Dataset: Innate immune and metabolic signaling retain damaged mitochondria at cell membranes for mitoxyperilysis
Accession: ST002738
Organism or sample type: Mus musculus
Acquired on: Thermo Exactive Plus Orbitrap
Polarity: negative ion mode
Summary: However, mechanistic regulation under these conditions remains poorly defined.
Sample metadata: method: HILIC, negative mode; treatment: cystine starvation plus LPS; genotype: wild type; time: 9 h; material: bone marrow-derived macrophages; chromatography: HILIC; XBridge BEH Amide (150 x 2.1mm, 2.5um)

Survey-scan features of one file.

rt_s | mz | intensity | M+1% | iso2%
296 | 239.0922 | 5.7e4 | - | -
296 | 139.9988 | 5.3e4 | - | -
296 | 713.4653 | 4.2e4 | - | -
298 | 155.0462 | 8.0e5 | - | -
298 | 360.2211 | 7.4e5 | 17 | -
298 | 269.2482 | 7.0e5 | 19 | -
298 | 138.0196 | 4.3e5 | - | -
298 | 140.9863 | 2.8e5 | - | -
298 | 112.9855 | 2.2e5 | - | -
298 | 279.2326 | 1.4e5 | 15 | -
298 | 158.8709 | 1.3e5 | - | -
298 | 258.1580 | 1.3e5 | - | -
298 | 154.0145 | 1.1e5 | - | -
298 | 454.3769 | 8.7e4 | - | -
298 | 325.1420 | 6.8e4 | - | -
298 | 376.2523 | 6.6e4 | - | -
298 | 267.2323 | 6.5e4 | - | -
298 | 234.1136 | 4.3e4 | - | -
298 | 67.1762 | 4.2e4 | - | -
298 | 589.5175 | 3.8e4 | 34 | -
301 | 229.0384 | 8.5e5 | 6 | -
301 | 158.9390 | 2.4e5 | - | -
301 | 539.5031 | 1.6e5 | 38 | -
301 | 399.2152 | 8.5e4 | - | -
301 | 301.2168 | 8.2e4 | 27 | 17
301 | 348.2211 | 6.8e4 | - | -
301 | 160.8678 | 5.8e4 | - | -
301 | 267.1113 | 5.7e4 | - | -
301 | 149.9050 | 4.5e4 | - | -
301 | 99.9256 | 4.4e4 | - | -
303 | 197.0025 | 6.3e5 | - | -
303 | 334.2054 | 4.1e5 | 16 | -
303 | 185.0124 | 2.5e5 | - | -
303 | 327.2326 | 2.0e5 | 22 | -
303 | 124.9714 | 4.6e4 | - | -
303 | 200.0021 | 4.4e4 | - | -
303 | 405.2853 | 4.0e4 | - | -
303 | 339.1576 | 3.8e4 | - | -
306 | 341.1370 | 4.8e5 | 14 | 32
306 | 253.2171 | 4.4e5 | 15 | -
306 | 305.1601 | 3.2e5 | - | -
306 | 511.4721 | 3.1e5 | 32 | -
306 | 345.2279 | 1.3e5 | 17 | -
306 | 137.0607 | 1.2e5 | - | -
306 | 341.1732 | 1.2e5 | 22 | 27
306 | 286.0748 | 8.2e4 | - | -
306 | 195.1024 | 7.4e4 | - | -
306 | 305.1965 | 7.2e4 | - | -
306 | 138.0276 | 6.6e4 | - | -
306 | 95.0501 | 6.5e4 | - | -
306 | 126.9049 | 6.3e4 | - | -
306 | 344.1654 | 5.7e4 | - | -
306 | 326.1873 | 5.3e4 | - | -
306 | 156.0746 | 5.1e4 | - | -
306 | 515.3584 | 4.9e4 | - | -
306 | 461.2933 | 4.0e4 | - | -
306 | 463.2907 | 4.0e4 | - | -
306 | 368.1558 | 3.8e4 | - | -
308 | 113.0608 | 8.7e5 | 2 | -
308 | 241.2171 | 6.8e5 | 14 | -
308 | 213.1858 | 4.7e5 | 12 | -
308 | 363.2021 | 4.6e5 | - | -
308 | 197.1545 | 4.5e5 | 12 | -
308 | 116.9341 | 4.1e5 | - | -
308 | 421.2803 | 1.9e5 | 19 | -
308 | 370.1683 | 1.2e5 | - | -
308 | 225.1857 | 1.0e5 | - | -
308 | 479.3218 | 7.3e4 | - | -
308 | 363.2749 | 7.0e4 | - | -
308 | 533.4538 | 4.2e4 | - | -
308 | 403.2698 | 4.2e4 | - | -
308 | 443.3371 | 3.8e4 | - | -
311 | 165.0226 | 9.2e5 | - | -
313 | 168.9892 | 4.1e5 | - | -
313 | 170.9962 | 4.0e5 | - | -
315 | 489.2125 | 1.1e6 | - | -
315 | 211.0602 | 1.0e6 | - | -
315 | 239.0592 | 9.7e5 | - | -
315 | 195.0661 | 9.4e5 | - | -
315 | 153.0557 | 9.0e5 | - | -
315 | 179.0350 | 8.9e5 | - | -
315 | 259.1558 | 8.8e5 | - | -
315 | 227.0922 | 8.7e5 | - | -
315 | 285.2070 | 8.2e5 | - | -
315 | 275.1495 | 8.1e5 | - | -
315 | 137.9865 | 8.1e5 | - | -
315 | 227.1651 | 7.8e5 | - | -
315 | 287.1868 | 7.7e5 | - | -
315 | 183.1388 | 7.3e5 | - | -
315 | 225.1131 | 6.8e5 | - | -
315 | 93.0344 | 6.8e5 | - | -
315 | 772.5255 | 6.8e5 | - | -
315 | 271.1548 | 6.7e5 | - | -
315 | 261.1338 | 6.4e5 | - | -
315 | 133.0505 | 6.1e5 | - | -
315 | 187.0611 | 5.8e5 | - | -
315 | 273.1343 | 5.7e5 | - | -
315 | 241.1441 | 5.6e5 | - | -
315 | 183.0660 | 5.5e5 | - | -
315 | 245.1025 | 5.2e5 | - | -
315 | 101.0243 | 5.0e5 | - | -
315 | 211.0976 | 5.0e5 | - | -
315 | 255.1965 | 4.9e5 | - | -
315 | 197.1182 | 4.9e5 | - | -
315 | 273.1715 | 4.5e5 | - | -
315 | 151.0400 | 4.3e5 | - | -
315 | 241.1805 | 4.2e5 | - | -
315 | 241.1079 | 4.2e5 | - | -
315 | 274.1114 | 4.0e5 | - | -
315 | 479.2857 | 3.9e5 | - | -
315 | 71.0134 | 3.6e5 | - | -
315 | 287.1495 | 3.5e5 | - | -
315 | 199.0609 | 3.3e5 | - | -
317 | 213.0752 | 6.1e5 | - | -
317 | 461.2487 | 6.0e5 | - | -
317 | 112.0404 | 6.0e5 | - | -
317 | 111.0087 | 5.7e5 | - | -
317 | 75.0084 | 4.9e5 | - | -
317 | 239.1271 | 3.0e5 | - | -
317 | 775.5527 | 2.4e5 | - | -
317 | 79.9570 | 1.4e5 | - | -
317 | 339.3266 | 1.3e5 | - | -
317 | 185.0454 | 1.3e5 | - | -
317 | 96.9600 | 1.2e5 | - | -
317 | 191.1076 | 1.1e5 | - | -
320 | 61.0175 | 5.7e5 | - | -
320 | 339.1997 | 5.2e5 | - | -
320 | 868.5459 | 4.7e5 | - | -
320 | 897.5538 | 4.3e5 | 53 | -
320 | 897.5888 | 3.7e5 | - | -
320 | 72.9927 | 3.3e5 | - | -
320 | 722.5148 | 2.8e5 | 60 | -
320 | 899.5690 | 2.7e5 | - | -
320 | 341.1967 | 2.4e5 | - | -
320 | 117.0192 | 1.5e5 | - | -
322 | 117.0556 | 1.1e6 | - | -
322 | 325.1839 | 7.7e5 | - | -
322 | 855.5069 | 7.3e5 | 49 | -
322 | 311.1683 | 6.8e5 | 17 | -
322 | 114.9340 | 6.5e5 | - | -
322 | 118.9268 | 6.2e5 | - | -
322 | 132.8678 | 5.8e5 | - | -
322 | 833.5203 | 5.2e5 | - | -
322 | 812.5479 | 5.0e5 | 54 | -
322 | 847.5744 | 4.6e5 | 70 | -
322 | 869.5228 | 4.1e5 | 70 | -
322 | 808.5161 | 3.5e5 | 50 | -
322 | 134.8648 | 3.0e5 | - | -
322 | 124.0073 | 2.8e5 | - | -
322 | 134.8660 | 2.4e5 | - | -
322 | 819.5419 | 2.0e5 | - | -
322 | 136.8630 | 1.7e5 | - | -
322 | 806.5005 | 1.6e5 | 48 | -
322 | 176.0385 | 1.5e5 | - | -
322 | 821.5578 | 1.4e5 | - | -
322 | 67.5821 | 1.4e5 | - | -
322 | 114.0195 | 1.4e5 | - | -
322 | 301.1208 | 1.3e5 | - | -
322 | 845.5234 | 9.1e4 | - | -
322 | 831.5041 | 8.6e4 | - | -
322 | 246.0439 | 8.5e4 | - | -
324 | 760.5166 | 5.3e5 | 44 | -
324 | 265.1474 | 2.2e5 | - | -
324 | 784.5162 | 1.9e5 | 34 | -
324 | 758.5012 | 1.8e5 | 45 | -
324 | 782.5001 | 1.7e5 | 43 | -
324 | 92.9747 | 1.6e5 | - | -
324 | 165.0192 | 1.3e5 | - | -
324 | 847.5385 | 1.1e5 | - | -
324 | 698.5148 | 7.9e4 | - | -
324 | 282.2514 | 7.6e4 | - | -
324 | 138.0277 | 6.4e4 | - | -
324 | 465.3041 | 5.1e4 | - | -
324 | 337.2050 | 5.1e4 | - | -
324 | 311.2951 | 4.9e4 | - | -
324 | 309.1738 | 4.9e4 | - | -
324 | 285.2705 | 4.5e4 | - | -
327 | 155.0017 | 7.8e5 | - | -
327 | 97.0658 | 4.8e5 | - | -
327 | 297.1526 | 2.4e5 | - | -
327 | 116.9723 | 2.1e5 | - | -
327 | 700.5307 | 1.8e5 | 42 | -
327 | 179.0380 | 1.2e5 | - | -
327 | 742.5408 | 1.1e5 | 42 | -
327 | 177.1130 | 8.4e4 | - | -
327 | 186.1132 | 7.8e4 | - | -
327 | 672.4977 | 5.4e4 | - | -
327 | 716.5257 | 4.8e4 | - | -
327 | 724.5307 | 4.7e4 | - | -
327 | 727.5497 | 3.9e4 | - | -
329 | 125.9000 | 6.4e5 | - | -
329 | 125.8993 | 3.8e5 | - | -
329 | 65.0140 | 3.3e5 | - | -
329 | 305.0226 | 3.3e5 | - | -
329 | 365.2671 | 1.2e5 | - | -
329 | 209.0454 | 9.3e4 | - | -
329 | 134.0471 | 8.5e4 | - | -
329 | 228.9441 | 8.4e4 | - | -
329 | 152.0022 | 5.3e4 | - | -
329 | 792.5785 | 5.3e4 | - | -
329 | 173.0929 | 4.5e4 | - | -
332 | 223.0197 | 3.5e5 | - | -
332 | 143.0824 | 1.4e5 | - | -
332 | 397.0100 | 5.3e4 | - | -
334 | 233.0040 | 4.3e5 | 8 | -
334 | 211.0222 | 3.4e5 | - | -
334 | 281.0274 | 3.1e5 | 12 | -
334 | 387.0258 | 1.5e5 | - | -
334 | 303.2325 | 1.4e5 | - | -
334 | 151.0011 | 1.2e5 | - | -
334 | 324.9914 | 5.3e4 | - | -
334 | 469.0288 | 5.3e4 | - | -
334 | 338.2389 | 4.0e4 | - | -
334 | 298.1557 | 3.7e4 | - | -
336 | 132.9293 | 1.9e5 | - | -
336 | 103.9566 | 1.8e5 | - | -
336 | 315.0069 | 1.4e5 | - | -
336 | 136.8630 | 9.1e4 | - | -
336 | 179.0923 | 6.9e4 | - | -
336 | 105.9548 | 6.8e4 | - | -
336 | 233.1027 | 5.8e4 | - | -
336 | 107.0501 | 5.3e4 | - | -
336 | 126.9050 | 5.2e4 | - | -
336 | 221.8002 | 4.7e4 | - | -
336 | 303.0094 | 4.4e4 | - | -
339 | 147.9465 | 5.6e5 | - | -
339 | 151.0399 | 3.5e5 | - | -
339 | 149.9446 | 2.0e5 | - | -
339 | 233.0428 | 1.0e5 | - | -
339 | 273.6282 | 5.0e4 | - | -
339 | 268.9364 | 4.3e4 | - | -
341 | 130.9311 | 5.3e5 | - | -
344 | 127.8973 | 2.1e5 | - | -
344 | 300.0390 | 2.0e5 | 12 | -
344 | 143.9913 | 8.9e4 | - | -
344 | 186.9778 | 4.1e4 | - | -
346 | 213.9966 | 1.0e5 | - | -
349 | 160.8679 | 5.2e4 | - | -
349 | 112.9715 | 4.9e4 | - | -
351 | 141.9236 | 1.6e5 | - | -
351 | 273.1266 | 1.5e5 | 4 | -
351 | 212.9789 | 6.2e4 | - | -
351 | 126.9049 | 5.3e4 | - | -
358 | 158.8708 | 1.2e5 | - | -
358 | 97.0294 | 5.8e4 | - | -
358 | 149.9049 | 4.3e4 | - | -
361 | 146.9658 | 1.8e5 | - | -
361 | 63.9920 | 1.1e5 | - | -
361 | 126.9049 | 5.2e4 | - | -
361 | 237.0352 | 4.9e4 | 9 | -
364 | 239.0144 | 9.1e4 | - | -
369 | 204.8180 | 3.9e4 | - | -
371 | 169.8495 | 8.0e5 | - | -
371 | 167.8514 | 6.0e5 | - | -
371 | 171.8476 | 2.0e5 | - | -
371 | 178.8152 | 7.7e4 | - | -
371 | 248.7673 | 6.8e4 | - | -
371 | 222.7644 | 6.4e4 | - | -
371 | 250.7654 | 5.6e4 | - | -
371 | 224.7624 | 5.0e4 | - | -
371 | 165.8942 | 4.8e4 | - | -
371 | 163.8962 | 4.2e4 | - | -
373 | 167.0381 | 6.0e4 | - | -
381 | 97.0294 | 9.6e4 | - | -
383 | 71.0498 | 2.9e5 | 3 | -
383 | 253.0689 | 2.3e5 | 8 | -
383 | 200.0174 | 8.1e4 | - | -
383 | 172.9985 | 4.0e4 | - | -
386 | 197.0430 | 3.5e5 | - | -
386 | 267.0480 | 6.9e4 | 13 | -
386 | 134.8647 | 5.4e4 | - | -
391 | 60.0166 | 9.4e4 | - | -
391 | 97.0294 | 6.4e4 | - | -
391 | 61.0175 | 5.2e4 | - | -
393 | 125.9000 | 4.1e5 | - | -
396 | 135.9709 | 3.5e5 | - | -
396 | 125.9288 | 2.5e5 | - | -
396 | 167.0382 | 2.0e5 | 5 | 5
396 | 149.9446 | 1.6e5 | - | -
396 | 132.8677 | 1.4e5 | - | -
396 | 79.9570 | 4.9e4 | - | -
398 | 135.9450 | 4.4e5 | 2 | 32
398 | 206.9596 | 1.6e5 | - | -
403 | 136.9913 | 2.0e5 | - | -
403 | 133.9916 | 7.4e4 | - | -
403 | 103.9566 | 7.2e4 | - | -
411 | 388.2523 | 9.7e4 | 22 | -
411 | 390.2679 | 5.2e4 | 25 | -
411 | 182.9884 | 4.6e4 | - | -
411 | 99.9257 | 3.8e4 | - | -
411 | 155.0016 | 3.8e4 | - | -
413 | 152.9862 | 8.3e5 | 2 | 3
413 | 269.2481 | 1.2e5 | - | -
413 | 208.9577 | 6.3e4 | - | -
413 | 173.9493 | 4.3e4 | - | -
416 | 256.2359 | 3.6e5 | - | -
416 | 362.2367 | 8.4e4 | 23 | -
416 | 337.2356 | 4.1e4 | - | -
416 | 100.9608 | 4.0e4 | - | -
418 | 140.9863 | 2.3e5 | - | -
426 | 192.9892 | 3.5e5 | - | -
426 | 227.2014 | 3.2e5 | 12 | -
426 | 241.2170 | 2.3e5 | 14 | -
428 | 213.1858 | 1.7e5 | 13 | -
428 | 189.0178 | 1.6e5 | 5 | -
428 | 124.9714 | 1.3e5 | - | -
428 | 199.0279 | 8.0e4 | - | -
428 | 154.0144 | 5.8e4 | - | -
436 | 140.9863 | 4.7e5 | 1 | 2
436 | 121.0294 | 2.9e5 | 6 | -
436 | 199.1702 | 2.7e5 | 10 | -
436 | 197.0487 | 2.2e5 | - | -
436 | 126.9048 | 4.4e4 | - | -
438 | 185.1545 | 1.9e5 | 10 | -
438 | 176.8171 | 6.5e4 | - | -
441 | 171.1390 | 8.6e5 | 8 | -
441 | 229.0383 | 3.6e5 | - | -
441 | 197.0024 | 1.2e5 | - | -
443 | 106.9807 | 4.9e4 | - | -
443 | 123.9789 | 4.7e4 | - | -
448 | 163.8964 | 9.5e4 | - | -
448 | 78.9105 | 8.2e4 | - | -
448 | 230.9271 | 6.4e4 | - | -
448 | 104.9747 | 6.4e4 | - | -
448 | 165.0587 | 5.2e4 | - | -
448 | 80.9056 | 3.8e4 | - | -
451 | 185.0122 | 2.2e5 | - | -
451 | 78.9368 | 1.6e5 | - | -
451 | 80.9246 | 1.3e5 | - | -
451 | 181.8421 | 1.1e5 | - | -
451 | 165.8942 | 1.1e5 | - | -
451 | 80.9258 | 8.9e4 | - | -
451 | 160.9218 | 7.7e4 | - | -
451 | 79.9568 | 7.0e4 | - | -
451 | 78.9305 | 5.3e4 | - | -
451 | 78.9380 | 4.9e4 | - | -
451 | 307.6765 | 4.9e4 | - | -
451 | 290.0825 | 4.7e4 | - | -
451 | 80.9273 | 4.7e4 | - | -
451 | 80.9044 | 4.6e4 | - | -
451 | 176.8494 | 4.4e4 | - | -
451 | 80.9367 | 4.4e4 | - | -
451 | 79.0108 | 4.2e4 | - | -
451 | 80.8959 | 4.1e4 | - | -
453 | 162.8408 | 1.0e6 | - | -
453 | 158.8448 | 9.9e5 | - | -
453 | 222.7644 | 9.7e5 | - | -
453 | 224.7622 | 7.4e5 | - | -
453 | 178.8439 | 7.1e5 | - | -
453 | 180.8419 | 7.0e5 | - | -
453 | 126.9357 | 6.7e5 | - | -
453 | 248.7673 | 6.6e5 | - | -
453 | 303.6806 | 5.0e5 | - | -
453 | 346.9793 | 4.9e5 | - | -
453 | 82.9457 | 4.8e5 | - | -
453 | 301.6827 | 4.4e5 | - | -
453 | 177.8693 | 4.4e5 | - | -
453 | 165.0224 | 4.2e5 | 4 | -
453 | 194.0125 | 4.0e5 | - | -
453 | 128.9329 | 3.9e5 | - | -
453 | 84.9428 | 3.3e5 | - | -
453 | 175.8713 | 3.2e5 | - | -
453 | 315.9735 | 3.1e5 | - | -
453 | 305.6784 | 2.6e5 | - | -
453 | 179.8672 | 2.6e5 | - | -
453 | 344.9814 | 2.3e5 | - | -
453 | 246.7693 | 2.2e5 | - | -
453 | 348.9772 | 2.2e5 | - | -
453 | 226.7606 | 2.0e5 | - | -
453 | 299.6846 | 1.4e5 | - | -
453 | 284.7324 | 1.4e5 | - | -
453 | 317.9713 | 1.4e5 | - | -
453 | 286.7304 | 1.3e5 | - | -
453 | 82.9912 | 1.1e5 | - | -
453 | 76.9938 | 9.2e4 | - | -
453 | 86.9399 | 7.3e4 | - | -
453 | 179.8441 | 7.0e4 | - | -
455 | 250.7653 | 4.5e5 | - | -
455 | 220.7664 | 4.5e5 | - | -
455 | 167.0017 | 4.3e5 | - | -
455 | 80.9085 | 2.7e5 | - | -
455 | 78.9371 | 2.1e5 | - | -
455 | 80.9355 | 2.0e5 | - | -
455 | 313.9754 | 1.7e5 | - | -
455 | 80.9060 | 1.4e5 | - | -
455 | 78.9003 | 1.3e5 | - | -
455 | 78.9084 | 1.3e5 | - | -
455 | 78.9268 | 1.3e5 | - | -
455 | 80.9266 | 1.1e5 | - | -
455 | 78.9285 | 1.1e5 | - | -
455 | 252.7635 | 1.1e5 | - | -
455 | 199.0068 | 9.3e4 | - | -
455 | 80.9009 | 8.6e4 | - | -
455 | 393.0549 | 7.8e4 | - | -
455 | 78.9036 | 7.2e4 | - | -
455 | 81.0121 | 6.3e4 | - | -
455 | 239.0143 | 6.2e4 | - | -
455 | 78.9310 | 5.8e4 | - | -
455 | 78.9277 | 5.4e4 | - | -
455 | 78.9092 | 4.7e4 | - | -
